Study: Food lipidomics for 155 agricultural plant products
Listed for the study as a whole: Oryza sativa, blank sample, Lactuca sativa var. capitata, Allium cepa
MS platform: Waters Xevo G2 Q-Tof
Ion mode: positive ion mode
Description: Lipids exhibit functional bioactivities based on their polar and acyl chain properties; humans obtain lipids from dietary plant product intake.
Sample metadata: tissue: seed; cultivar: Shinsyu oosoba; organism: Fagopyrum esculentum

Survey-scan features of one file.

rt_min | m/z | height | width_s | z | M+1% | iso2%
6.03 | 213.112 | 1.1e3 | 26 | - | - | -
6.03 | 695.594 | 1.0e3 | 4 | - | - | -
6.03 | 904.765 | 9.1e2 | 3 | - | - | -
6.03 | 1116.795 | 6.1e2 | 5 | 1 | 57 | -
6.04 | 251.178 | 1.4e3 | 5 | - | - | -
6.04 | 237.178 | 1.2e3 | 2 | - | - | -
6.04 | 139.048 | 9.0e2 | 8 | - | - | -
6.04 | 904.577 | 8.8e2 | 5 | - | - | -
6.04 | 384.339 | 6.1e2 | 3 | - | - | -
6.04 | 181.085 | 6.0e2 | 2 | - | - | -
6.04 | 129.102 | 1.2e3 | 29 | - | - | -
6.04 | 449.331 | 1.1e3 | 4 | - | - | -
6.04 | 854.681 | 1.0e3 | 5 | - | - | -
6.04 | 695.577 | 9.6e2 | 2 | - | - | -
6.04 | 371.322 | 9.4e2 | 3 | - | - | -
6.04 | 269.243 | 8.6e2 | 4 | - | - | -
6.04 | 835.640 | 8.4e2 | 4 | - | - | -
6.04 | 675.486 | 6.9e2 | 3 | - | - | -
6.04 | 255.165 | 6.7e2 | 2 | - | - | -
6.04 | 253.181 | 6.0e2 | 2 | - | - | -
6.05 | 716.521 | 1.7e3 | 43 | - | - | -
6.05 | 718.523 | 9.8e2 | 11 | - | - | -
6.05 | 293.172 | 8.6e2 | 2 | - | - | -
6.05 | 721.470 | 6.8e2 | 6 | - | - | -
6.05 | 195.121 | 6.5e2 | 5 | - | - | -
6.05 | 251.185 | 1.8e3 | 11 | - | - | -
6.05 | 614.569 | 1.6e3 | 7 | - | - | -
6.05 | 239.128 | 9.0e2 | 3 | - | - | -
6.05 | 831.691 | 7.9e2 | 2 | - | - | -
6.06 | 614.553 | 1.6e3 | 7 | - | - | -
6.06 | 706.633 | 1.3e3 | 5 | - | - | -
6.06 | 244.149 | 6.4e2 | 10 | - | - | -
6.06 | 171.131 | 6.3e2 | 2 | - | - | -
6.07 | 521.291 | 7.1e2 | 3 | - | - | -
6.09 | 420.312 | 1.3e3 | 5 | - | - | -
6.09 | 661.511 | 1.1e3 | 5 | - | - | -
6.09 | 269.134 | 1.0e3 | 5 | - | - | -
6.09 | 831.676 | 9.4e2 | 6 | 1 | 51 | -
6.09 | 758.229 | 8.3e2 | 10 | - | - | -
6.09 | 786.598 | 8.1e2 | 33 | - | - | -
6.09 | 260.149 | 7.2e2 | 7 | - | - | -
6.11 | 701.510 | 1.6e3 | 6 | - | - | -
6.11 | 685.550 | 1.6e3 | 7 | - | - | -
6.11 | 686.543 | 1.5e3 | 5 | - | - | -
6.11 | 767.655 | 1.3e3 | 8 | 1 | 51 | -
6.11 | 758.214 | 1.0e3 | 8 | 1 | 52 | -
6.11 | 253.139 | 8.2e2 | 11 | - | - | -
6.13 | 688.618 | 1.4e3 | 7 | - | - | -
6.13 | 694.610 | 1.3e3 | 5 | - | - | -
6.13 | 261.146 | 7.1e2 | 10 | - | - | -
6.13 | 288.178 | 6.6e2 | 26 | - | - | -
6.15 | 255.158 | 6.2e2 | 10 | - | - | -
6.15 | 872.710 | 6.1e2 | 8 | - | - | -
6.18 | 828.640 | 1.3e3 | 8 | - | - | -
6.18 | 399.346 | 1.1e3 | 9 | - | - | -
6.18 | 669.634 | 1.1e3 | 6 | - | - | -
6.18 | 793.655 | 1.1e3 | 7 | - | - | -
6.18 | 280.161 | 6.1e2 | 12 | - | - | -
6.20 | 932.787 | 1.6e3 | 10 | 1 | 37 | -
6.20 | 859.691 | 1.2e3 | 3 | - | - | -
6.20 | 211.100 | 1.0e3 | 9 | - | - | -
6.20 | 878.633 | 7.9e2 | 5 | - | - | -
6.21 | 1073.805 | 1.7e3 | 3 | - | - | -
6.21 | 649.571 | 9.3e2 | 7 | - | - | -
6.21 | 137.094 | 7.1e2 | 5 | - | - | -
6.21 | 197.116 | 6.4e2 | 15 | - | - | -
6.23 | 708.628 | 1.6e3 | 11 | - | - | -
6.23 | 707.625 | 1.2e3 | 10 | - | - | -
6.23 | 151.098 | 7.6e2 | 16 | - | - | -
6.23 | 171.136 | 5.9e2 | 10 | - | - | -
6.24 | 687.540 | 1.7e3 | 3 | 1 | 42 | -
6.24 | 717.523 | 1.1e3 | 22 | - | - | -
6.24 | 694.628 | 1.1e3 | 11 | 1 | 49 | -
6.24 | 201.113 | 8.9e2 | 11 | - | - | -
6.24 | 285.165 | 7.0e2 | 9 | - | - | -
6.26 | 672.554 | 1.7e3 | 7 | - | - | -
6.26 | 195.123 | 1.0e3 | 13 | - | - | -
6.26 | 700.248 | 8.6e2 | 4 | - | - | -
6.26 | 267.154 | 6.9e2 | 11 | - | - | -
6.26 | 1044.728 | 6.5e2 | 6 | - | - | -
6.27 | 870.708 | 7.2e2 | 4 | - | - | -
6.28 | 692.620 | 1.1e3 | 3 | - | - | -
6.29 | 718.539 | 1.4e3 | 9 | 1 | 53 | -
6.29 | 225.114 | 7.3e2 | 6 | - | - | -
6.29 | 786.626 | 6.5e2 | 7 | - | - | -
6.31 | 229.143 | 7.5e2 | 7 | - | - | -
6.31 | 1030.788 | 6.6e2 | 6 | - | - | -
6.31 | 253.144 | 6.5e2 | 7 | - | - | -
6.32 | 183.103 | 1.3e3 | 14 | - | - | -
6.32 | 698.653 | 6.9e2 | 5 | - | - | -
6.32 | 786.611 | 6.2e2 | 9 | 1 | 77 | -
6.32 | 670.669 | 5.9e2 | 4 | - | - | -
6.33 | 251.185 | 1.6e3 | 7 | - | - | -
6.33 | 849.664 | 1.2e3 | 5 | - | - | -
6.33 | 740.582 | 1.2e3 | 4 | - | - | -
6.33 | 669.632 | 1.1e3 | 6 | - | - | -
6.33 | 693.625 | 9.7e2 | 12 | - | - | -
6.33 | 205.082 | 8.4e2 | 6 | - | - | -
6.33 | 213.114 | 7.6e2 | 25 | - | - | -
6.33 | 241.143 | 6.2e2 | 4 | - | - | -
6.35 | 718.517 | 7.9e2 | 7 | - | - | -
6.35 | 309.227 | 7.5e2 | 11 | - | - | -
6.35 | 199.174 | 6.5e2 | 17 | - | - | -
6.36 | 183.101 | 1.4e3 | 11 | - | - | -
6.36 | 155.107 | 1.0e3 | 22 | - | - | -
6.36 | 371.312 | 9.2e2 | 25 | - | - | -
6.36 | 884.728 | 8.9e2 | 6 | 1 | 47 | -
6.37 | 193.143 | 9.6e2 | 17 | - | - | -
6.37 | 151.094 | 7.6e2 | 7 | - | - | -
6.37 | 111.081 | 6.9e2 | 16 | - | - | -
6.37 | 239.161 | 6.4e2 | 6 | - | - | -
6.39 | 197.120 | 1.0e3 | 8 | - | - | -
6.39 | 821.690 | 6.5e2 | 6 | - | - | -
6.40 | 732.646 | 1.6e3 | 6 | 1 | 58 | -
6.40 | 853.631 | 1.5e3 | 5 | 1 | 54 | -
6.40 | 157.089 | 8.3e2 | 16 | - | - | -
6.40 | 156.107 | 7.2e2 | 6 | - | - | -
6.40 | 787.597 | 6.0e2 | 6 | - | - | -
6.42 | 648.629 | 1.0e3 | 6 | - | - | -
6.42 | 930.751 | 9.1e2 | 6 | - | - | -
6.42 | 209.116 | 7.7e2 | 6 | - | - | -
6.42 | 880.757 | 6.1e2 | 6 | - | - | -
6.43 | 910.739 | 1.1e3 | 6 | 1 | 55 | -
6.43 | 714.499 | 8.1e2 | 6 | - | - | -
6.43 | 687.606 | 8.0e2 | 3 | - | - | -
6.43 | 181.121 | 6.5e2 | 3 | - | - | -
6.43 | 1055.783 | 6.2e2 | 4 | - | - | -
6.44 | 255.159 | 9.2e2 | 9 | - | - | -
6.44 | 262.169 | 6.6e2 | 3 | - | - | -
6.45 | 1049.811 | 1.1e3 | 5 | - | - | -
6.45 | 519.297 | 7.2e2 | 7 | - | - | -
6.45 | 716.511 | 1.5e3 | 3 | - | - | -
6.45 | 237.165 | 1.0e3 | 3 | - | - | -
6.45 | 692.520 | 9.1e2 | 4 | - | - | -
6.45 | 229.147 | 7.8e2 | 7 | - | - | -
6.45 | 171.100 | 7.7e2 | 6 | - | - | -
6.45 | 271.158 | 7.6e2 | 2 | - | - | -
6.45 | 1053.762 | 7.0e2 | 4 | - | - | -
6.46 | 269.176 | 8.6e2 | 10 | - | - | -
6.46 | 114.092 | 5.9e2 | 4 | - | - | -
6.47 | 983.789 | 1.8e3 | 6 | 1 | 34 | -
6.47 | 399.345 | 1.2e3 | 16 | - | - | -
6.47 | 141.092 | 7.4e2 | 8 | - | - | -
6.47 | 1054.750 | 6.2e2 | 3 | - | - | -
6.48 | 872.713 | 1.4e3 | 10 | - | - | -
6.48 | 272.158 | 6.3e2 | 4 | - | - | -
6.48 | 806.677 | 6.0e2 | 4 | - | - | -
6.49 | 830.666 | 1.8e3 | 5 | - | - | -
6.49 | 930.770 | 9.0e2 | 4 | - | - | -
6.49 | 873.740 | 7.3e2 | 6 | - | - | -
6.49 | 912.743 | 6.8e2 | 4 | - | - | -
6.50 | 718.536 | 1.4e3 | 7 | 1 | 59 | -
6.50 | 171.148 | 9.7e2 | 11 | - | - | -
6.50 | 130.160 | 7.8e2 | 10 | - | - | -
6.50 | 393.291 | 6.3e2 | 9 | - | - | -
6.50 | 255.196 | 6.1e2 | 4 | - | - | -
6.50 | 139.078 | 6.1e2 | 7 | - | - | -
6.51 | 288.181 | 6.7e2 | 8 | - | - | -
6.51 | 171.104 | 6.5e2 | 10 | - | - | -
6.52 | 1074.813 | 1.7e3 | 6 | 1 | 105 | 25
6.52 | 624.628 | 1.2e3 | 6 | - | - | -
6.52 | 942.773 | 7.2e2 | 4 | - | - | -
6.52 | 1005.776 | 6.9e2 | 4 | - | - | -
6.52 | 625.614 | 6.3e2 | 4 | - | - | -
6.53 | 151.099 | 1.0e3 | 15 | - | - | -
6.54 | 193.142 | 9.0e2 | 4 | - | - | -
6.54 | 682.597 | 7.4e2 | 7 | - | - | -
6.54 | 205.085 | 7.0e2 | 6 | - | - | -
6.54 | 881.645 | 6.6e2 | 8 | - | - | -
6.55 | 928.764 | 1.8e3 | 4 | - | - | -
6.55 | 744.597 | 1.5e3 | 6 | - | - | -
6.55 | 933.823 | 1.0e3 | 4 | - | - | -
6.55 | 274.165 | 6.6e2 | 10 | - | - | -
6.55 | 280.163 | 6.4e2 | 12 | - | - | -
6.56 | 716.510 | 1.8e3 | 4 | - | - | -
6.56 | 139.051 | 7.3e2 | 4 | - | - | -
6.57 | 207.152 | 6.8e2 | 4 | - | - | -
6.57 | 115.073 | 6.5e2 | 5 | - | - | -
6.58 | 712.684 | 1.2e3 | 4 | - | - | -
6.58 | 101.060 | 8.8e2 | 5 | - | - | -
6.58 | 187.096 | 7.2e2 | 2 | - | - | -
6.58 | 213.150 | 6.2e2 | 16 | - | - | -
6.58 | 712.675 | 1.6e3 | 5 | 1 | 57 | -
6.58 | 449.337 | 9.8e2 | 5 | - | - | -
6.58 | 260.148 | 9.1e2 | 11 | - | - | -
6.58 | 937.740 | 9.0e2 | 3 | - | - | -
6.58 | 246.171 | 8.4e2 | 1 | - | - | -
6.58 | 205.089 | 8.1e2 | 3 | - | - | -
6.58 | 197.122 | 6.4e2 | 4 | - | - | -
6.58 | 128.108 | 6.1e2 | 3 | - | - | -
6.58 | 371.317 | 8.6e2 | 10 | - | - | -
6.58 | 246.166 | 6.9e2 | 5 | - | - | -
6.58 | 195.127 | 6.5e2 | 2 | - | - | -
6.58 | 673.593 | 6.2e2 | 2 | - | - | -
6.58 | 647.553 | 6.1e2 | 3 | - | - | -
6.59 | 129.105 | 1.6e3 | 1 | - | - | -
6.59 | 444.408 | 1.1e3 | 3 | - | - | -
6.59 | 682.673 | 9.5e2 | 2 | - | - | -
6.59 | 193.147 | 9.3e2 | 15 | - | - | -
6.59 | 1031.778 | 8.6e2 | 5 | - | - | -
6.59 | 183.096 | 8.1e2 | 3 | - | - | -
6.59 | 195.104 | 6.4e2 | 3 | - | - | -
6.59 | 211.132 | 1.3e3 | 12 | - | - | -
6.59 | 1008.806 | 1.2e3 | 2 | - | - | -
6.59 | 929.750 | 1.2e3 | 5 | 1 | 53 | -
6.59 | 709.621 | 6.2e2 | 3 | - | - | -
6.60 | 190.959 | 1.7e3 | 30 | - | - | -
6.60 | 718.536 | 1.2e3 | 7 | - | - | -
6.60 | 338.335 | 1.1e3 | 1 | - | - | -
6.60 | 902.763 | 8.2e2 | 2 | - | - | -
6.60 | 794.684 | 6.4e2 | 4 | - | - | -
6.60 | 884.732 | 6.0e2 | 4 | 1 | 51 | -
6.60 | 283.157 | 7.8e2 | 2 | - | - | -
6.60 | 260.153 | 6.1e2 | 3 | - | - | -
6.61 | 1025.803 | 1.2e3 | 2 | - | - | -
6.61 | 682.659 | 1.0e3 | 3 | - | - | -
6.61 | 670.625 | 1.0e3 | 2 | - | - | -
6.61 | 786.608 | 7.8e2 | 2 | - | - | -
6.61 | 269.245 | 7.0e2 | 7 | - | - | -
6.62 | 123.081 | 1.1e3 | 5 | - | - | -
6.62 | 888.750 | 9.4e2 | 3 | - | - | -
6.62 | 209.118 | 6.9e2 | 2 | - | - | -
6.62 | 269.140 | 6.1e2 | 5 | - | - | -
6.62 | 213.111 | 9.3e2 | 2 | - | - | -
6.62 | 444.409 | 9.0e2 | 1 | - | - | -
6.62 | 722.638 | 6.7e2 | 5 | - | - | -
6.62 | 1030.796 | 1.8e3 | 2 | 1 | 84 | -
6.62 | 151.095 | 7.9e2 | 9 | - | - | -
6.63 | 171.102 | 9.4e2 | 3 | - | - | -
6.63 | 670.613 | 9.0e2 | 3 | - | - | -
6.63 | 888.762 | 7.5e2 | 2 | - | - | -
6.63 | 891.681 | 7.4e2 | 1 | - | - | -
6.63 | 927.768 | 7.1e2 | 4 | - | - | -
6.63 | 229.200 | 7.1e2 | 2 | - | - | -
6.63 | 171.141 | 6.2e2 | 3 | - | - | -
6.63 | 1024.804 | 6.1e2 | 4 | - | - | -
6.63 | 255.123 | 8.7e2 | 1 | - | - | -
6.63 | 832.239 | 8.6e2 | 5 | 1 | 83 | 107
6.63 | 519.292 | 7.1e2 | 4 | - | - | -
6.63 | 953.795 | 6.5e2 | 4 | 1 | 67 | -
6.64 | 269.174 | 8.0e2 | 6 | - | - | -
6.64 | 670.640 | 6.9e2 | 3 | - | - | -
6.64 | 420.318 | 1.6e3 | 6 | - | - | -
6.64 | 193.145 | 1.0e3 | 2 | - | - | -
6.64 | 906.756 | 9.1e2 | 3 | - | - | -
6.64 | 102.092 | 8.0e2 | 5 | - | - | -
6.64 | 784.583 | 7.7e2 | 6 | - | - | -
6.64 | 690.516 | 6.7e2 | 6 | - | - | -
6.65 | 673.571 | 1.8e3 | 9 | - | - | -
6.65 | 914.765 | 1.7e3 | 5 | - | - | -
6.65 | 1030.813 | 9.3e2 | 4 | - | - | -
6.65 | 119.089 | 7.2e2 | 5 | - | - | -
6.65 | 670.618 | 9.3e2 | 2 | - | - | -
6.65 | 201.110 | 7.7e2 | 3 | - | - | -
6.65 | 891.706 | 7.0e2 | 4 | 1 | 84 | -
6.66 | 820.705 | 8.3e2 | 3 | - | - | -
6.66 | 915.780 | 8.1e2 | 3 | - | - | -
6.67 | 689.551 | 1.0e3 | 6 | - | - | -
6.67 | 958.786 | 8.0e2 | 2 | 1 | 62 | -
6.67 | 444.404 | 8.0e2 | 5 | - | - | -
6.68 | 197.119 | 8.3e2 | 7 | - | - | -
6.68 | 449.341 | 8.2e2 | 2 | - | - | -
6.68 | 695.671 | 1.4e3 | 5 | - | - | -
6.68 | 229.144 | 1.0e3 | 5 | - | - | -
6.68 | 717.515 | 9.4e2 | 1 | - | - | -
6.68 | 878.726 | 7.7e2 | 4 | - | - | -
6.68 | 269.166 | 6.3e2 | 1 | - | - | -
6.68 | 171.149 | 1.2e3 | 2 | - | - | -
6.68 | 917.710 | 9.6e2 | 5 | - | - | -
6.68 | 889.768 | 6.6e2 | 3 | 1 | 58 | -
6.68 | 141.095 | 6.3e2 | 3 | - | - | -
6.68 | 213.113 | 6.2e2 | 2 | - | - | -
6.68 | 245.138 | 6.0e2 | 4 | - | - | -
6.69 | 633.578 | 1.4e3 | 4 | 1 | 41 | -
6.69 | 111.076 | 6.4e2 | 2 | - | - | -
6.69 | 251.163 | 6.3e2 | 4 | - | - | -
6.69 | 169.087 | 1.7e3 | 10 | - | - | -
6.69 | 714.488 | 1.1e3 | 2 | - | - | -
6.69 | 137.097 | 7.0e2 | 2 | - | - | -
6.69 | 288.182 | 6.6e2 | 3 | - | - | -
6.69 | 195.137 | 6.6e2 | 3 | - | - | -
6.70 | 718.536 | 1.5e3 | 42 | - | - | -
6.70 | 393.292 | 7.0e2 | 5 | - | - | -
6.71 | 188.959 | 1.7e3 | 19 | - | - | -
6.71 | 742.596 | 8.9e2 | 2 | - | - | -
6.71 | 257.139 | 7.7e2 | 2 | - | - | -
6.71 | 195.125 | 6.6e2 | 5 | - | - | -
6.71 | 718.558 | 6.0e2 | 4 | - | - | -
6.72 | 205.087 | 8.7e2 | 23 | - | - | -
6.72 | 239.128 | 6.8e2 | 2 | - | - | -
6.72 | 690.513 | 6.3e2 | 2 | - | - | -
6.72 | 673.553 | 8.6e2 | 1 | - | - | -
6.72 | 111.091 | 7.4e2 | 10 | - | - | -
6.72 | 933.777 | 7.3e2 | 3 | - | - | -
6.72 | 211.097 | 6.3e2 | 3 | - | - | -
6.73 | 1050.817 | 1.7e3 | 4 | - | - | -
6.73 | 905.772 | 8.5e2 | 2 | - | - | -
6.73 | 237.169 | 7.9e2 | 2 | - | - | -
6.73 | 157.087 | 7.4e2 | 7 | - | - | -
6.73 | 185.115 | 9.3e2 | 2 | - | - | -
6.73 | 889.746 | 9.2e2 | 2 | - | - | -
6.73 | 959.799 | 7.6e2 | 4 | - | - | -
6.73 | 652.679 | 7.6e2 | 4 | - | - | -
6.74 | 718.527 | 1.5e3 | 4 | - | - | -
6.74 | 201.114 | 8.1e2 | 7 | - | - | -
6.74 | 766.696 | 7.6e2 | 1 | - | - | -
6.74 | 420.319 | 1.8e3 | 7 | - | - | -
6.74 | 773.276 | 1.1e3 | 5 | - | - | -
6.74 | 449.336 | 1.1e3 | 4 | - | - | -
6.74 | 121.102 | 8.8e2 | 2 | - | - | -
6.74 | 863.740 | 8.8e2 | 4 | - | - | -
6.74 | 1056.766 | 7.7e2 | 4 | - | - | -
6.75 | 123.082 | 7.0e2 | 21 | - | - | -
6.75 | 166.960 | 6.5e2 | 5 | - | - | -
6.76 | 914.761 | 1.2e3 | 5 | - | - | -
6.76 | 773.293 | 7.7e2 | 3 | - | - | -
6.76 | 774.264 | 7.2e2 | 2 | - | - | -
6.76 | 229.141 | 6.4e2 | 6 | - | - | -
6.76 | 786.610 | 6.1e2 | 7 | - | - | -
6.77 | 169.090 | 1.3e3 | 5 | - | - | -
6.77 | 910.725 | 7.0e2 | 3 | - | - | -
6.77 | 772.277 | 1.3e3 | 2 | - | - | -
6.77 | 905.544 | 1.3e3 | 4 | 1 | 25 | -
6.77 | 399.344 | 1.3e3 | 7 | - | - | -
6.77 | 409.381 | 1.1e3 | 4 | - | - | -
6.77 | 213.111 | 1.1e3 | 2 | - | - | -
6.77 | 371.315 | 9.6e2 | 8 | - | - | -
6.77 | 721.473 | 7.7e2 | 5 | - | - | -
6.77 | 722.624 | 6.0e2 | 3 | - | - | -
6.77 | 774.274 | 1.0e3 | 4 | - | - | -
6.77 | 260.151 | 8.6e2 | 14 | - | - | -
6.77 | 1077.811 | 8.3e2 | 2 | - | - | -
6.77 | 766.681 | 7.3e2 | 3 | - | - | -
6.78 | 195.117 | 1.2e3 | 1 | - | - | -
6.78 | 517.290 | 9.8e2 | 5 | - | - | -
6.78 | 903.537 | 8.4e2 | 4 | - | - | -
6.78 | 835.599 | 6.2e2 | 2 | - | - | -
6.79 | 716.526 | 1.7e3 | 4 | - | - | -
6.79 | 449.345 | 9.0e2 | 3 | 1 | 37 | -
6.79 | 155.110 | 8.5e2 | 6 | - | - | -
6.79 | 812.655 | 8.3e2 | 2 | - | - | -
6.79 | 730.613 | 7.4e2 | 1 | - | - | -
6.79 | 139.051 | 6.9e2 | 2 | - | - | -
6.79 | 197.116 | 6.6e2 | 10 | - | - | -
6.79 | 239.130 | 6.1e2 | 5 | - | - | -
6.79 | 652.659 | 1.8e3 | 6 | - | - | -
6.79 | 884.721 | 1.2e3 | 4 | - | - | -
6.79 | 708.649 | 1.0e3 | 5 | - | - | -
6.79 | 441.298 | 8.7e2 | 3 | - | - | -
6.79 | 906.790 | 8.6e2 | 5 | - | - | -
6.79 | 925.676 | 8.1e2 | 3 | - | - | -
6.79 | 115.076 | 6.9e2 | 24 | - | - | -
6.81 | 151.098 | 1.3e3 | 8 | - | - | -
6.81 | 861.726 | 9.0e2 | 3 | - | - | -
6.81 | 736.660 | 8.4e2 | 5 | - | - | -
6.81 | 1077.850 | 8.0e2 | 3 | 1 | 43 | -
6.81 | 171.100 | 7.8e2 | 5 | - | - | -
6.81 | 185.119 | 7.8e2 | 5 | - | - | -
6.81 | 139.048 | 7.1e2 | 2 | - | - | -
6.82 | 911.736 | 9.1e2 | 3 | - | - | -
6.82 | 715.562 | 1.1e3 | 7 | - | - | -
6.82 | 1076.819 | 1.1e3 | 2 | - | - | -
6.82 | 1081.789 | 8.3e2 | 3 | 1 | 95 | -
6.82 | 157.087 | 8.1e2 | 16 | - | - | -
6.82 | 651.622 | 7.9e2 | 5 | - | - | -
6.82 | 945.799 | 6.8e2 | 4 | - | - | -
6.82 | 717.527 | 6.6e2 | 7 | - | - | -
6.83 | 183.102 | 1.4e3 | 19 | - | - | -
6.83 | 722.642 | 1.2e3 | 6 | - | - | -
6.83 | 945.783 | 6.7e2 | 7 | - | - | -
6.84 | 932.784 | 1.3e3 | 9 | 1 | 43 | -
6.84 | 716.536 | 1.1e3 | 8 | - | - | -
6.84 | 651.651 | 9.4e2 | 6 | - | - | -
6.84 | 213.149 | 7.7e2 | 4 | - | - | -
6.86 | 1004.857 | 5.9e2 | 8 | 1 | 56 | -
6.87 | 903.769 | 8.4e2 | 4 | - | - | -
6.87 | 865.683 | 8.3e2 | 6 | - | - | -
6.87 | 151.096 | 8.2e2 | 4 | - | - | -
6.87 | 171.135 | 7.8e2 | 4 | - | - | -
6.87 | 546.526 | 7.7e2 | 4 | - | - | -
6.87 | 912.733 | 6.2e2 | 11 | - | - | -
6.87 | 885.732 | 6.0e2 | 6 | - | - | -
6.88 | 188.960 | 1.6e3 | 9 | - | - | -
6.88 | 861.733 | 1.3e3 | 13 | - | - | -
6.88 | 895.708 | 1.2e3 | 4 | - | - | -
6.88 | 241.142 | 9.6e2 | 5 | - | - | -
6.88 | 936.740 | 9.1e2 | 4 | - | - | -
6.88 | 840.730 | 8.5e2 | 4 | - | - | -
6.88 | 958.793 | 6.8e2 | 15 | - | - | -
6.88 | 255.158 | 6.3e2 | 12 | - | - | -
6.88 | 267.159 | 6.1e2 | 4 | - | - | -
6.88 | 902.779 | 1.3e3 | 7 | - | - | -
6.88 | 895.738 | 8.5e2 | 6 | - | - | -
6.88 | 444.406 | 8.2e2 | 10 | - | - | -
6.88 | 944.780 | 7.8e2 | 5 | - | - | -
6.89 | 909.703 | 1.6e3 | 7 | - | - | -
6.89 | 916.802 | 1.6e3 | 3 | - | - | -
6.89 | 149.923 | 1.0e3 | 6 | - | - | -
6.89 | 279.180 | 9.3e2 | 3 | - | - | -
6.89 | 428.371 | 8.2e2 | 5 | - | - | -
